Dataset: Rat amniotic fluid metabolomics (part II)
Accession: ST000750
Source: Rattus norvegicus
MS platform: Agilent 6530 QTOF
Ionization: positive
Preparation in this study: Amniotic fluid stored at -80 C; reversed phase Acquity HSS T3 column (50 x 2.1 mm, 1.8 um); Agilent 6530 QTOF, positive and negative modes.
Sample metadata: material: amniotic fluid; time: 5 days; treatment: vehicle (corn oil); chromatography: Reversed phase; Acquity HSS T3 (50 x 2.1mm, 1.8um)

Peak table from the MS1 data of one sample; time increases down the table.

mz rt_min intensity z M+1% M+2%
184.989 0.21 2.2e3 - - -
143.960 0.23 2.2e3 - - -
143.994 0.26 2.6e3 - - -
130.003 0.32 2.4e3 - - -
923.013 0.33 2.2e3 - - -
143.994 0.38 2.1e3 - - -
143.998 0.41 2.4e3 - - -
170.985 0.44 1.8e3 - - -
147.168 0.47 5.4e3 - - -
72.081 0.47 2.5e3 - - -
141.006 0.48 7.6e3 - - -
99.979 0.48 3.7e3 - - -
239.966 0.48 2.2e3 - - -
198.939 0.48 1.8e3 - - -
251.160 0.49 7.3e3 1 15 -
197.990 0.49 3.4e3 - - -
169.045 0.49 3.0e3 - - -
129.020 0.49 2.9e3 - - -
213.961 0.49 2.6e3 - - -
255.939 0.49 2.6e3 - - -
130.015 0.49 2.4e3 - - -
68.982 0.50 8.4e3 - - -
142.034 0.50 7.6e3 - - -
266.016 0.50 5.3e3 - - -
183.965 0.50 4.3e3 - - -
156.015 0.50 3.5e3 - - -
270.948 0.50 3.3e3 - - -
269.950 0.50 2.8e3 - - -
200.975 0.50 1.8e3 - - -
67.020 0.50 1.8e3 - - -
115.087 0.51 7.9e3 - - -
382.929 0.51 3.1e3 - - -
250.951 0.52 6.1e3 - - -
318.937 0.52 5.2e3 - - -
386.925 0.52 3.4e3 - - -
237.068 0.53 7.2e3 - - -
609.121 0.53 5.9e3 1 40 -
541.132 0.53 5.1e3 - - -
677.107 0.53 2.8e3 - - -
474.146 0.53 2.4e3 - - -
206.954 0.53 2.1e3 - - -
156.079 0.53 2.0e3 - - -
313.036 0.53 8.3e3 - - -
577.008 0.53 7.7e3 - - -
748.857 0.53 7.6e3 - - -
563.125 0.53 5.0e3 - - -
631.110 0.53 4.8e3 - - -
780.968 0.53 4.6e3 - - -
378.901 0.54 7.1e3 - - -
343.025 0.54 5.5e3 - - -
106.951 0.54 4.8e3 - - -
245.048 0.54 3.4e3 - - -
174.936 0.55 4.2e3 - - -
424.900 0.55 1.8e3 - - -
495.138 0.56 7.6e3 - - -
207.050 0.56 7.2e3 - - -
274.882 0.56 7.2e3 - - -
468.815 0.56 6.0e3 - - -
413.135 0.56 5.6e3 - - -
641.230 0.56 4.8e3 - - -
405.158 0.56 4.8e3 - - -
276.879 0.56 4.5e3 - - -
709.218 0.56 2.9e3 - - -
634.661 0.57 2.6e3 - - -
254.825 0.58 6.6e3 - - -
382.768 0.58 5.1e3 - - -
258.819 0.58 4.5e3 - - -
440.727 0.58 4.3e3 - - -
508.713 0.58 4.1e3 - - -
384.766 0.58 3.9e3 - - -
380.773 0.58 3.5e3 - - -
566.672 0.58 3.2e3 - - -
314.779 0.58 3.1e3 - - -
694.617 0.58 2.8e3 - - -
372.739 0.58 2.7e3 - - -
200.043 0.58 2.6e3 - - -
500.682 0.58 2.5e3 - - -
810.533 0.58 2.5e3 - - -
432.697 0.58 2.1e3 - - -
179.092 0.58 3.1e3 - - -
692.621 0.58 2.4e3 - - -
324.810 0.59 5.2e3 - - -
222.870 0.59 4.5e3 - - -
576.700 0.59 4.0e3 - - -
452.752 0.59 3.7e3 - - -
268.848 0.59 3.3e3 - - -
98.920 0.59 3.2e3 - - -
714.670 0.59 2.4e3 - - -
112.897 0.59 1.7e3 - - -
888.554 0.59 1.7e3 - - -
716.675 0.60 2.0e3 - - -
718.658 0.61 1.8e3 - - -
434.673 0.62 3.6e3 - - -
782.436 0.62 3.3e3 - - -
904.548 0.62 2.6e3 - - -
892.544 0.62 2.3e3 - - -
390.692 0.62 1.8e3 - - -
223.071 0.63 6.9e3 - - -
380.902 0.63 4.7e3 - - -
316.089 0.63 2.8e3 - - -
322.942 0.63 2.7e3 - - -
114.046 0.63 7.0e3 - - -
238.951 0.63 3.6e3 - - -
145.027 0.63 3.1e3 - - -
354.867 0.63 2.4e3 - - -
211.996 0.64 3.8e3 - - -
291.935 0.64 3.4e3 - - -
129.044 0.64 2.5e3 - - -
172.010 0.64 1.9e3 - - -
269.102 0.65 7.2e3 - - -
219.148 0.65 6.8e3 - - -
217.972 0.65 6.5e3 - - -
375.130 0.65 5.2e3 - - -
333.891 0.65 3.9e3 - - -
398.035 0.65 2.1e3 - - -
318.193 0.66 8.3e3 - - -
332.210 0.66 7.9e3 1 26 -
355.022 0.66 5.0e3 - - -
406.116 0.66 2.6e3 - - -
656.189 0.66 1.7e3 - - -
148.963 0.67 5.7e3 - - -
303.198 0.67 5.2e3 - - -
194.027 0.67 2.1e3 - - -
313.042 0.68 1.7e3 - - -
213.114 0.70 1.7e3 - - -
140.896 0.70 1.7e3 - - -
376.052 0.71 5.3e3 - - -
90.048 0.71 3.9e3 - - -
310.109 0.71 3.3e3 - - -
318.939 0.71 3.2e3 - - -
221.002 0.71 2.9e3 - - -
338.915 0.71 2.7e3 - - -
189.127 0.72 8.0e3 - - -
316.933 0.72 8.0e3 1 11 -
129.013 0.72 5.8e3 - - -
252.966 0.72 4.5e3 - - -
494.965 0.72 4.4e3 - - -
439.035 0.72 4.4e3 - - -
686.992 0.72 3.4e3 - - -
198.030 0.72 3.4e3 - - -
261.005 0.72 2.8e3 - - -
923.012 0.72 2.8e3 - - -
665.010 0.72 2.7e3 - - -
147.024 0.72 2.6e3 - - -
138.995 0.72 2.5e3 - - -
708.973 0.72 2.1e3 - - -
730.956 0.72 2.1e3 - - -
119.010 0.72 1.9e3 - - -
466.975 0.72 1.9e3 - - -
250.031 0.72 1.7e3 - - -
130.042 0.73 6.5e3 - - -
79.015 0.73 4.6e3 - - -
176.109 0.73 2.7e3 - - -
417.047 0.73 2.1e3 - - -
120.065 0.74 8.3e3 - - -
156.073 0.74 4.1e3 - - -
272.010 0.74 1.7e3 - - -
284.017 0.75 4.1e3 - - -
181.007 0.75 2.5e3 - - -
82.941 0.75 2.4e3 - - -
262.036 0.76 3.0e3 - - -
90.052 0.76 2.2e3 - - -
144.987 0.76 1.9e3 - - -
188.173 0.76 1.9e3 - - -
141.955 0.77 3.7e3 - - -
148.979 0.78 3.0e3 - - -
76.994 0.78 2.0e3 - - -
168.028 0.79 6.9e3 - - -
249.107 0.79 3.9e3 - - -
128.984 0.79 3.2e3 - - -
143.029 0.79 1.9e3 - - -
130.524 0.79 1.9e3 - - -
220.013 0.79 1.9e3 - - -
144.991 0.79 1.7e3 - - -
164.920 0.80 2.8e3 - - -
74.059 0.80 2.6e3 - - -
141.066 0.80 1.8e3 - - -
262.041 0.80 1.7e3 - - -
160.130 0.81 5.8e3 1 21 -
176.118 0.81 2.2e3 - - -
167.090 0.81 1.8e3 - - -
233.981 0.82 8.1e3 - - -
142.939 0.82 3.6e3 - - -
113.022 0.82 2.6e3 - - -
231.979 0.83 2.5e3 - - -
63.044 0.83 1.9e3 - - -
83.022 0.83 1.8e3 - - -
129.518 0.83 4.7e3 - - -
286.028 0.83 2.3e3 - - -
280.011 0.83 2.0e3 - - -
146.086 0.83 1.8e3 - - -
137.051 0.83 1.8e3 - - -
181.052 0.83 1.7e3 - - -
190.082 0.84 5.0e3 - - -
264.042 0.84 4.3e3 - - -
245.184 0.84 3.3e3 - - -
228.087 0.84 2.6e3 - - -
343.045 0.84 2.3e3 - - -
382.997 0.84 2.2e3 - - -
111.530 0.84 2.2e3 - - -
348.062 0.84 2.1e3 - - -
334.075 0.84 2.1e3 - - -
169.537 0.84 2.0e3 - - -
345.045 0.84 2.0e3 - - -
354.072 0.84 1.8e3 - - -
105.015 0.84 1.8e3 - - -
70.504 0.84 1.8e3 - - -
214.007 0.85 5.5e3 - - -
247.128 0.85 4.7e3 - - -
426.081 0.85 4.1e3 - - -
149.023 0.85 3.8e3 - - -
297.040 0.85 3.7e3 - - -
258.029 0.85 3.7e3 - - -
90.055 0.85 3.2e3 - - -
476.067 0.85 2.1e3 - - -
363.022 0.85 2.0e3 - - -
285.076 0.85 2.0e3 - - -
57.057 0.85 1.7e3 - - -
448.065 0.85 1.7e3 - - -
192.033 0.86 8.3e3 - - -
162.052 0.86 5.3e3 - - -
115.050 0.86 3.4e3 - - -
219.094 0.86 3.1e3 1 24 -
313.073 0.86 3.1e3 - - -
173.088 0.86 3.0e3 - - -
146.029 0.87 2.1e3 - - -
217.121 0.88 3.7e3 - - -
131.087 0.90 5.9e3 - - -
74.023 0.90 4.0e3 - - -
267.058 0.90 2.9e3 - - -
358.110 0.90 1.7e3 - - -
126.049 0.91 2.4e3 - - -
144.989 0.91 1.9e3 - - -
139.050 0.91 1.7e3 - - -
84.079 0.92 5.1e3 - - -
453.171 0.92 4.6e3 - - -
228.097 0.92 4.5e3 - - -
455.188 0.92 4.3e3 - - -
475.154 0.92 4.2e3 - - -
126.052 0.92 2.8e3 - - -
477.170 0.92 2.4e3 - - -
473.138 0.92 2.3e3 - - -
250.078 0.93 6.9e3 - - -
407.189 0.93 5.9e3 1 24 -
405.174 0.93 3.8e3 - - -
216.207 0.93 3.7e3 - - -
385.207 0.93 2.9e3 - - -
214.139 0.93 2.0e3 - - -
315.228 0.93 6.6e3 - - -
266.046 0.93 2.4e3 - - -
196.073 0.93 1.9e3 - - -
143.117 0.93 1.9e3 - - -
213.036 0.94 5.4e3 - - -
188.102 0.94 4.6e3 - - -
191.052 0.94 2.1e3 - - -
265.027 0.94 1.9e3 - - -
123.044 0.95 7.6e3 - - -
194.022 0.95 6.6e3 - - -
273.108 0.95 4.4e3 - - -
288.120 0.95 3.9e3 - - -
152.164 0.95 2.3e3 - - -
205.986 0.95 1.9e3 - - -
310.074 0.95 1.9e3 - - -
486.171 0.95 1.8e3 - - -
182.983 0.95 1.8e3 - - -
91.040 0.95 1.7e3 - - -
233.984 0.96 7.7e3 - - -
137.072 0.96 6.5e3 - - -
205.060 0.96 6.0e3 - - -
305.097 0.96 4.9e3 - - -
247.138 0.96 4.3e3 - - -
120.065 0.96 4.3e3 - - -
327.080 0.96 3.7e3 - - -
185.985 0.96 2.7e3 - - -
278.036 0.96 2.2e3 - - -
198.036 0.96 2.0e3 - - -
219.019 0.97 8.3e3 - - -
102.054 0.97 7.0e3 - - -
159.025 0.97 6.2e3 - - -
189.133 0.97 5.1e3 - - -
128.986 0.97 4.9e3 - - -
220.035 0.97 4.2e3 - - -
227.102 0.97 1.9e3 - - -
343.161 0.98 5.3e3 - - -
231.097 0.98 3.8e3 - - -
176.033 0.98 3.7e3 - - -
138.051 0.98 3.2e3 - - -
299.109 0.98 2.4e3 - - -
157.040 0.98 2.3e3 - - -
167.055 0.98 2.2e3 - - -
176.116 0.98 2.0e3 - - -
309.048 0.98 2.0e3 - - -
213.119 0.98 1.9e3 - - -
282.119 0.98 7.4e3 1 18 -
169.038 0.99 8.3e3 - - -
280.138 0.99 7.9e3 - - -
254.149 0.99 4.8e3 - - -
335.978 0.99 2.4e3 - - -
412.053 0.99 1.8e3 - - -
116.104 1.00 7.3e3 - - -
162.111 1.00 6.3e3 - - -
58.065 1.00 3.8e3 - - -
161.009 1.00 3.6e3 - - -
262.127 1.00 2.1e3 - - -
193.033 1.00 1.8e3 - - -
307.024 1.00 1.7e3 - - -
230.990 1.01 5.5e3 - - -
212.008 1.01 3.7e3 - - -
321.013 1.01 3.7e3 - - -
247.129 1.01 2.7e3 - - -
429.027 1.01 2.3e3 - - -
423.010 1.01 2.3e3 - - -
287.982 1.01 2.1e3 - - -
210.060 1.01 2.0e3 - - -
117.103 1.01 1.8e3 - - -
136.507 1.02 6.1e3 - - -
113.504 1.02 3.2e3 - - -
139.003 1.02 2.6e3 - - -
318.118 1.02 2.3e3 1 27 -
272.008 1.02 2.2e3 - - -
187.109 1.02 1.7e3 - - -
146.031 1.03 1.9e3 - - -
125.067 1.03 2.1e3 - - -
198.077 1.04 3.8e3 - - -
249.054 1.04 2.9e3 - - -
145.035 1.04 2.4e3 - - -
211.117 1.04 2.4e3 - - -
249.051 1.05 2.8e3 - - -
168.025 1.05 2.7e3 - - -
137.045 1.06 6.2e3 - - -
156.981 1.06 3.3e3 - - -
90.502 1.06 2.6e3 - - -
167.068 1.06 2.1e3 - - -
190.142 1.07 4.8e3 1 18 -
172.130 1.07 4.4e3 - - -
143.032 1.07 2.5e3 - - -
148.098 1.07 2.0e3 - - -
198.008 1.07 2.0e3 - - -
346.125 1.08 1.8e3 1 33 -
86.060 1.09 3.7e3 - - -
331.132 1.11 3.4e3 - - -
139.049 1.11 1.7e3 - - -
126.979 1.12 1.7e3 - - -
174.032 1.13 2.9e3 - - -
142.953 1.13 2.0e3 - - -
214.002 1.16 5.7e3 - - -
111.531 1.16 4.8e3 - - -
105.016 1.17 3.3e3 - - -
125.528 1.17 3.3e3 - - -
229.978 1.17 2.9e3 - - -
149.025 1.17 2.8e3 - - -
123.536 1.17 1.9e3 - - -
82.013 1.17 1.8e3 - - -
274.057 1.17 1.7e3 - - -
259.092 1.18 7.0e3 - - -
229.975 1.18 2.9e3 - - -
70.505 1.18 2.7e3 - - -
168.014 1.18 2.6e3 - - -
190.079 1.18 2.2e3 - - -
281.074 1.18 2.1e3 - - -
169.537 1.18 1.7e3 - - -
145.034 1.18 2.2e3 - - -
191.023 1.19 5.6e3 - - -
147.067 1.19 4.9e3 - - -
169.056 1.19 2.8e3 - - -
107.069 1.20 2.0e3 - - -
90.054 1.21 5.2e3 - - -
269.160 1.21 3.6e3 - - -
114.055 1.23 5.7e3 - - -
170.011 1.23 3.0e3 - - -
205.061 1.23 3.0e3 - - -
142.957 1.23 2.3e3 - - -
188.054 1.23 4.1e3 - - -
157.026 1.23 1.9e3 - - -
135.002 1.23 1.8e3 - - -
132.003 1.23 1.7e3 - - -
153.039 1.24 5.1e3 - - -
182.983 1.24 3.0e3 - - -
223.082 1.24 2.1e3 - - -
144.987 1.24 1.9e3 - - -
202.117 1.25 4.3e3 - - -
215.017 1.25 2.7e3 - - -
167.013 1.25 2.3e3 - - -
162.074 1.25 1.9e3 - - -
215.137 1.25 1.8e3 - - -
198.073 1.25 1.8e3 - - -
140.067 1.26 5.0e3 1 14 -
171.148 1.26 2.2e3 - - -
229.153 1.27 4.8e3 - - -
217.119 1.27 1.7e3 - - -
206.101 1.28 7.6e3 - - -
189.006 1.28 3.0e3 - - -
127.036 1.28 1.8e3 - - -
231.141 1.28 4.2e3 - - -
266.033 1.28 3.9e3 - - -
226.058 1.28 2.4e3 - - -
119.048 1.29 7.6e3 - - -
220.036 1.29 4.9e3 - - -
231.083 1.29 4.8e3 - - -
363.154 1.29 3.8e3 1 28 -
